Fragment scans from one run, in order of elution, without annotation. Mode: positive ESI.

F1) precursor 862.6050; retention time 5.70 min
| m/z | rel. int. |
|---|---|
| 184.074 | 447 |
| 804.554 | 196 |
| 854.571 | 999 |
| 862.606 | 45 |

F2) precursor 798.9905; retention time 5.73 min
| m/z | rel. int. |
|---|---|
| 184.073 | 235 |
| 282.280 | 109 |
| 518.502 | 43 |
| 536.503 | 146 |
| 554.514 | 714 |
| 572.525 | 999 |
| 734.573 | 650 |

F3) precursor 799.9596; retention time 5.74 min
| m/z | rel. int. |
|---|---|
| 184.072 | 999 |
| 185.074 | 50 |
| 219.174 | 195 |
| 476.318 | 80 |
| 526.329 | 96 |
| 536.511 | 45 |
| 554.512 | 131 |
| 572.525 | 190 |
| 597.481 | 53 |
| 734.573 | 189 |
| 741.440 | 61 |
| 780.555 | 74 |
| 782.562 | 48 |
| 783.511 | 61 |

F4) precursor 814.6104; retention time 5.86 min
| m/z | rel. int. |
|---|---|
| 184.072 | 207 |
| 556.531 | 45 |
| 718.588 | 67 |
| 756.554 | 999 |
| 780.553 | 51 |
| 781.557 | 43 |
| 814.603 | 239 |

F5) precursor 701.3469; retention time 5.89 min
| m/z | rel. int. |
|---|---|
| 184.073 | 69 |
| 341.305 | 124 |
| 627.534 | 999 |

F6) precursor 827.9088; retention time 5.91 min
| m/z | rel. int. |
|---|---|
| 146.981 | 45 |
| 184.073 | 536 |
| 185.076 | 54 |
| 623.505 | 81 |
| 627.532 | 84 |
| 645.485 | 991 |
| 671.506 | 180 |
| 725.561 | 61 |
| 769.479 | 999 |
| 806.570 | 528 |
| 807.576 | 618 |
| 808.577 | 163 |
| 809.590 | 337 |
| 810.587 | 49 |
| 812.537 | 211 |
| 812.591 | 220 |

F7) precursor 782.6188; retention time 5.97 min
| m/z | rel. int. |
|---|---|
| 125.000 | 77 |
| 184.073 | 999 |
| 184.960 | 65 |
| 185.067 | 52 |
| 520.340 | 61 |
| 780.066 | 169 |

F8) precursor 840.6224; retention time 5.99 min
| m/z | rel. int. |
|---|---|
| 184.073 | 158 |
| 645.487 | 82 |
| 769.481 | 72 |
| 782.573 | 999 |
| 828.554 | 353 |
| 840.621 | 239 |

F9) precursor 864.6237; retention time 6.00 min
| m/z | rel. int. |
|---|---|
| 184.073 | 143 |
| 782.571 | 201 |
| 806.572 | 999 |
| 864.624 | 180 |

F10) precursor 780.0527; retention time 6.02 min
| m/z | rel. int. |
|---|---|
| 184.073 | 999 |
| 744.554 | 608 |

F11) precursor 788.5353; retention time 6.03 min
| m/z | rel. int. |
|---|---|
| 184.073 | 644 |
| 185.076 | 129 |
| 361.275 | 60 |
| 502.329 | 47 |
| 599.502 | 45 |
| 647.503 | 756 |
| 783.574 | 999 |
| 788.526 | 861 |

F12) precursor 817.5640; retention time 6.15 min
| m/z | rel. int. |
|---|---|
| 184.073 | 666 |
| 645.486 | 69 |
| 769.480 | 66 |
| 806.571 | 999 |
| 807.573 | 139 |

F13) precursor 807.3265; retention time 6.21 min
| m/z | rel. int. |
|---|---|
| 125.000 | 63 |
| 184.073 | 999 |
| 184.961 | 45 |
| 185.076 | 259 |
| 804.989 | 139 |

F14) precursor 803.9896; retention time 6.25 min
| m/z | rel. int. |
|---|---|
| 124.999 | 51 |
| 184.072 | 999 |
| 496.337 | 51 |
| 621.482 | 185 |
| 745.476 | 187 |
| 758.566 | 335 |
| 759.572 | 76 |
| 782.567 | 651 |
| 783.574 | 144 |
| 784.576 | 42 |

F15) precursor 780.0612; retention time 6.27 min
| m/z | rel. int. |
|---|---|
| 124.999 | 50 |
| 184.073 | 999 |
| 185.076 | 49 |
| 597.481 | 61 |
| 721.476 | 72 |
| 758.567 | 634 |
| 759.570 | 484 |
| 760.574 | 255 |

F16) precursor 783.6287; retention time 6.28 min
| m/z | rel. int. |
|---|---|
| 124.999 | 66 |
| 184.073 | 999 |
| 184.960 | 53 |
| 185.075 | 313 |
| 781.064 | 150 |

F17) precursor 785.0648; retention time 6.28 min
| m/z | rel. int. |
|---|---|
| 184.073 | 999 |
| 185.076 | 258 |
| 186.077 | 113 |

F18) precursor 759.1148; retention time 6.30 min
| m/z | rel. int. |
|---|---|
| 86.098 | 56 |
| 125.000 | 131 |
| 184.073 | 999 |
| 184.864 | 41 |
| 184.960 | 75 |
| 185.075 | 232 |
| 756.142 | 50 |
| 757.143 | 102 |

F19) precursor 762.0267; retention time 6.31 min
| m/z | rel. int. |
|---|---|
| 184.073 | 999 |
| 185.076 | 367 |
| 186.078 | 250 |

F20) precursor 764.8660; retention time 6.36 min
| m/z | rel. int. |
|---|---|
| 579.535 | 614 |
| 623.505 | 999 |
| 624.509 | 124 |

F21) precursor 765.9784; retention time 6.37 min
| m/z | rel. int. |
|---|---|
| 579.534 | 557 |
| 580.541 | 291 |
| 581.542 | 99 |
| 623.503 | 999 |
| 624.507 | 568 |
| 625.513 | 269 |

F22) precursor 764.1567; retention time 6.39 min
| m/z | rel. int. |
|---|---|
| 579.534 | 807 |
| 623.504 | 999 |

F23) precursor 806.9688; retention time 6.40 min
| m/z | rel. int. |
|---|---|
| 184.073 | 999 |
| 185.076 | 48 |
| 623.500 | 52 |
| 747.492 | 56 |
| 785.589 | 40 |

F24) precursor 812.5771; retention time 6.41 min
| m/z | rel. int. |
|---|---|
| 124.999 | 40 |
| 184.073 | 999 |
| 185.076 | 176 |
| 186.077 | 157 |
| 808.584 | 731 |

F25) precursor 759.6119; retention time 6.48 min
| m/z | rel. int. |
|---|---|
| 184.073 | 999 |
| 185.076 | 262 |
| 746.568 | 45 |
| 757.143 | 76 |

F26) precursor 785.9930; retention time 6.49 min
| m/z | rel. int. |
|---|---|
| 124.999 | 81 |
| 184.072 | 999 |
| 185.075 | 342 |
| 186.077 | 41 |
| 783.072 | 83 |

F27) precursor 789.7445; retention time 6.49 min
| m/z | rel. int. |
|---|---|
| 124.999 | 45 |
| 184.073 | 999 |
| 185.076 | 224 |
| 186.077 | 65 |
| 649.521 | 79 |
| 785.587 | 540 |
| 786.590 | 177 |

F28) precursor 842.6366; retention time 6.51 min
| m/z | rel. int. |
|---|---|
| 184.073 | 489 |
| 185.076 | 73 |
| 784.585 | 999 |
| 810.591 | 852 |
| 842.632 | 461 |

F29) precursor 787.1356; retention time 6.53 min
| m/z | rel. int. |
|---|---|
| 184.074 | 999 |
| 185.077 | 287 |
| 186.078 | 148 |
| 625.521 | 161 |
| 766.556 | 81 |

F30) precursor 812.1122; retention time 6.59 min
| m/z | rel. int. |
|---|---|
| 184.073 | 999 |
| 185.076 | 172 |
| 186.077 | 61 |
| 796.586 | 117 |

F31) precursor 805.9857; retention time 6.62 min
| m/z | rel. int. |
|---|---|
| 184.073 | 999 |
| 623.502 | 82 |
| 651.535 | 41 |
| 747.495 | 91 |
| 784.584 | 185 |
| 785.590 | 102 |
| 792.593 | 839 |

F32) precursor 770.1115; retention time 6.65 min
| m/z | rel. int. |
|---|---|
| 184.073 | 999 |
| 185.076 | 155 |
| 627.529 | 43 |
| 768.589 | 446 |

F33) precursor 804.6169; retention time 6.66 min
| m/z | rel. int. |
|---|---|
| 184.073 | 294 |
| 652.534 | 46 |
| 735.571 | 41 |
| 784.585 | 96 |
| 793.593 | 999 |

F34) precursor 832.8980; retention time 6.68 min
| m/z | rel. int. |
|---|---|
| 184.073 | 999 |
| 185.076 | 78 |
| 649.515 | 179 |
| 773.508 | 180 |
| 809.588 | 941 |

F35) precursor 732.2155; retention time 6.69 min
| m/z | rel. int. |
|---|---|
| 184.073 | 462 |
| 185.075 | 43 |
| 266.284 | 50 |
| 361.274 | 524 |
| 364.262 | 265 |
| 583.508 | 185 |
| 724.528 | 999 |

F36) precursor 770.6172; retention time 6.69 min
| m/z | rel. int. |
|---|---|
| 184.073 | 957 |
| 185.076 | 228 |
| 186.077 | 80 |
| 609.525 | 999 |
| 629.542 | 51 |
| 750.542 | 573 |

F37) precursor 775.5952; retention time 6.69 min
| m/z | rel. int. |
|---|---|
| 184.073 | 298 |
| 185.076 | 76 |
| 186.077 | 41 |
| 385.275 | 85 |
| 386.277 | 109 |
| 390.277 | 48 |
| 391.280 | 34 |
| 634.532 | 47 |
| 770.597 | 773 |
| 775.587 | 999 |

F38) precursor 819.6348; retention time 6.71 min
| m/z | rel. int. |
|---|---|
| 184.073 | 999 |
| 185.076 | 93 |
| 760.585 | 312 |
| 761.588 | 608 |
| 810.601 | 78 |

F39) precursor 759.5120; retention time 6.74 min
| m/z | rel. int. |
|---|---|
| 184.073 | 999 |
| 185.076 | 104 |
| 757.621 | 286 |

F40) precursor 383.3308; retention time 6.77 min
| m/z | rel. int. |
|---|---|
| 131.082 | 100 |
| 159.117 | 28 |
| 383.332 | 999 |

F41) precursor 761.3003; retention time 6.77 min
| m/z | rel. int. |
|---|---|
| 86.098 | 40 |
| 125.000 | 93 |
| 184.073 | 999 |
| 184.959 | 65 |
| 185.075 | 231 |
| 759.152 | 132 |

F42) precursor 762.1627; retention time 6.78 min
| m/z | rel. int. |
|---|---|
| 125.000 | 54 |
| 184.073 | 999 |
| 185.076 | 329 |
| 186.077 | 82 |

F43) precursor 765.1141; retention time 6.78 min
| m/z | rel. int. |
|---|---|
| 124.999 | 51 |
| 184.073 | 999 |
| 185.077 | 341 |
| 186.078 | 175 |
| 580.538 | 65 |
| 761.591 | 206 |
| 762.591 | 698 |

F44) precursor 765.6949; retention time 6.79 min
| m/z | rel. int. |
|---|---|
| 184.073 | 999 |
| 185.076 | 560 |
| 186.077 | 729 |
| 187.081 | 219 |
| 188.080 | 66 |
| 579.539 | 183 |
| 580.536 | 828 |
| 624.505 | 108 |
| 625.517 | 209 |
| 761.590 | 133 |
| 762.593 | 456 |
| 763.145 | 61 |

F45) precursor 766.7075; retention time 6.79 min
| m/z | rel. int. |
|---|---|
| 184.073 | 317 |
| 186.078 | 52 |
| 580.538 | 117 |
| 625.519 | 999 |
| 764.600 | 130 |

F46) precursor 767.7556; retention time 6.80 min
| m/z | rel. int. |
|---|---|
| 184.072 | 728 |
| 339.288 | 80 |
| 580.541 | 45 |
| 625.520 | 999 |
| 626.523 | 667 |
| 627.535 | 235 |
| 758.571 | 93 |
| 760.586 | 100 |
| 765.598 | 281 |

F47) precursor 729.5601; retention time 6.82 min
| m/z | rel. int. |
|---|---|
| 264.272 | 50 |
| 265.271 | 51 |
| 337.274 | 464 |
| 364.262 | 216 |
| 549.546 | 86 |
| 559.509 | 156 |
| 588.536 | 65 |
| 700.528 | 999 |
| 711.599 | 180 |
| 729.557 | 135 |

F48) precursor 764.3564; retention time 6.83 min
| m/z | rel. int. |
|---|---|
| 184.073 | 999 |
| 185.076 | 473 |
| 186.077 | 408 |
| 187.081 | 100 |
| 549.548 | 42 |
| 579.534 | 401 |
| 700.531 | 82 |
| 711.596 | 62 |
| 729.606 | 44 |

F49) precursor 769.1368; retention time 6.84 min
| m/z | rel. int. |
|---|---|
| 184.073 | 794 |
| 185.076 | 87 |
| 579.537 | 64 |
| 627.536 | 164 |
| 628.537 | 502 |
| 760.588 | 853 |
| 761.590 | 272 |
| 763.599 | 130 |
| 764.598 | 999 |

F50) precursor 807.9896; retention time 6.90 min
| m/z | rel. int. |
|---|---|
| 184.072 | 737 |
| 185.075 | 52 |
| 625.514 | 65 |
| 749.506 | 85 |
| 786.599 | 766 |
| 787.602 | 999 |
| 788.605 | 297 |

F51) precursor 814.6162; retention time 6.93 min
| m/z | rel. int. |
|---|---|
| 184.072 | 118 |
| 185.075 | 43 |
| 186.077 | 37 |
| 187.080 | 7 |
| 812.001 | 6 |
| 814.616 | 999 |

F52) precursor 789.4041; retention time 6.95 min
| m/z | rel. int. |
|---|---|
| 184.073 | 999 |
| 185.076 | 345 |
| 186.078 | 200 |
| 787.085 | 43 |

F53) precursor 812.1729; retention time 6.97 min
| m/z | rel. int. |
|---|---|
| 184.073 | 999 |
| 185.076 | 244 |
| 186.077 | 58 |
| 810.007 | 53 |

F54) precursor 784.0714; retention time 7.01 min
| m/z | rel. int. |
|---|---|
| 184.073 | 999 |
| 185.076 | 45 |

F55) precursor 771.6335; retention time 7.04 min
| m/z | rel. int. |
|---|---|
| 184.073 | 328 |
| 342.308 | 38 |
| 387.290 | 74 |
| 628.539 | 162 |
| 629.542 | 159 |
| 630.546 | 891 |
| 750.545 | 219 |
| 771.630 | 999 |

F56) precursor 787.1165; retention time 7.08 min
| m/z | rel. int. |
|---|---|
| 125.000 | 75 |
| 184.073 | 999 |
| 184.960 | 45 |
| 185.075 | 179 |
| 785.083 | 81 |

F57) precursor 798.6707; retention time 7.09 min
| m/z | rel. int. |
|---|---|
| 184.073 | 999 |
| 185.076 | 145 |
| 786.602 | 139 |
| 787.603 | 676 |

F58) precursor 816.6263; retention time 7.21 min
| m/z | rel. int. |
|---|---|
| 184.073 | 546 |
| 185.076 | 51 |
| 186.077 | 44 |
| 812.616 | 688 |
| 816.631 | 999 |

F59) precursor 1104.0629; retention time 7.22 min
| m/z | rel. int. |
|---|---|
| 184.073 | 399 |
| 264.268 | 96 |
| 516.514 | 54 |
| 534.525 | 999 |
| 552.535 | 449 |
| 836.617 | 858 |
| 1104.062 | 220 |

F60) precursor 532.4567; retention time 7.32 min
| m/z | rel. int. |
|---|---|
| 55.020 | 43 |
| 143.016 | 451 |
| 329.215 | 387 |
| 515.413 | 999 |

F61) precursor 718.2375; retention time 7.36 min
| m/z | rel. int. |
|---|---|
| 184.072 | 89 |
| 337.274 | 999 |
| 339.290 | 76 |
| 599.504 | 834 |
| 617.515 | 694 |
| 634.539 | 588 |

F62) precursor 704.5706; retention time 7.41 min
| m/z | rel. int. |
|---|---|
| 184.073 | 235 |
| 185.074 | 42 |
| 235.055 | 40 |
| 291.113 | 58 |
| 518.422 | 48 |
| 535.333 | 956 |
| 535.437 | 81 |
| 563.540 | 969 |
| 704.563 | 999 |

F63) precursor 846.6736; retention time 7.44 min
| m/z | rel. int. |
|---|---|
| 184.073 | 372 |
| 788.619 | 999 |
| 811.606 | 84 |
| 811.670 | 266 |
| 846.663 | 269 |

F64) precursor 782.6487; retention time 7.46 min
| m/z | rel. int. |
|---|---|
| 184.073 | 330 |
| 264.269 | 278 |
| 584.577 | 134 |
| 602.588 | 450 |
| 615.565 | 80 |
| 620.600 | 62 |
| 641.578 | 105 |
| 738.626 | 79 |
| 756.582 | 109 |
| 764.642 | 999 |
| 782.645 | 304 |

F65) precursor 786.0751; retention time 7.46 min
| m/z | rel. int. |
|---|---|
| 184.074 | 999 |
| 782.572 | 51 |

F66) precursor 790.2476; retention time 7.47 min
| m/z | rel. int. |
|---|---|
| 184.074 | 999 |
| 185.076 | 214 |
| 186.077 | 57 |
| 786.604 | 60 |

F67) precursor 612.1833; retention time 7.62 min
| m/z | rel. int. |
|---|---|
| 149.023 | 999 |
| 167.032 | 106 |
| 279.160 | 94 |
| 312.262 | 114 |
| 313.273 | 288 |
| 314.278 | 353 |
| 315.280 | 131 |
| 337.276 | 149 |
| 338.277 | 265 |
| 339.283 | 178 |
| 355.070 | 100 |
| 356.071 | 98 |
| 357.071 | 217 |
| 369.352 | 87 |
| 391.285 | 375 |
| 576.509 | 237 |
| 577.512 | 746 |
| 612.185 | 866 |

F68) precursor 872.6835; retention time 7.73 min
| m/z | rel. int. |
|---|---|
| 184.074 | 267 |
| 640.621 | 60 |
| 802.633 | 999 |
| 814.635 | 655 |

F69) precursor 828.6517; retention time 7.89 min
| m/z | rel. int. |
|---|---|
| 184.072 | 161 |
| 665.588 | 210 |
| 806.633 | 786 |
| 828.647 | 999 |

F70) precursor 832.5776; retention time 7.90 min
| m/z | rel. int. |
|---|---|
| 184.073 | 154 |
| 649.517 | 112 |
| 691.601 | 132 |
| 773.511 | 98 |
| 774.640 | 155 |
| 806.606 | 46 |
| 828.648 | 999 |
| 832.581 | 480 |

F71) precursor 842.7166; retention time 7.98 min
| m/z | rel. int. |
|---|---|
| 184.072 | 610 |
| 264.268 | 161 |
| 612.606 | 79 |
| 630.619 | 220 |
| 766.652 | 60 |
| 784.583 | 69 |
| 792.670 | 445 |
| 810.601 | 999 |

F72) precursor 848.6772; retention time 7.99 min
| m/z | rel. int. |
|---|---|
| 184.072 | 349 |
| 789.569 | 69 |
| 790.631 | 432 |
| 842.660 | 999 |

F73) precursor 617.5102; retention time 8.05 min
| m/z | rel. int. |
|---|---|
| 224.237 | 17 |
| 231.097 | 28 |
| 236.236 | 14 |
| 264.270 | 61 |
| 369.348 | 110 |
| 558.157 | 21 |
| 558.496 | 16 |
| 574.725 | 9 |
| 576.570 | 154 |
| 576.607 | 9 |
| 577.463 | 21 |
| 581.543 | 17 |
| 594.497 | 12 |
| 594.568 | 10 |
| 594.595 | 18 |
| 599.440 | 178 |
| 599.519 | 33 |
| 617.510 | 999 |

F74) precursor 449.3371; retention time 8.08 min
| m/z | rel. int. |
|---|---|
| 59.062 | 999 |
| 149.022 | 320 |
| 150.027 | 286 |
| 151.025 | 185 |
| 168.057 | 51 |
| 280.163 | 66 |
| 369.349 | 341 |
| 393.290 | 311 |
| 449.342 | 56 |

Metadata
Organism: Mus musculus
Material: plasma
Time: 10 months
Treatment: maternal Western high-fat diet, no BPA
Dataset: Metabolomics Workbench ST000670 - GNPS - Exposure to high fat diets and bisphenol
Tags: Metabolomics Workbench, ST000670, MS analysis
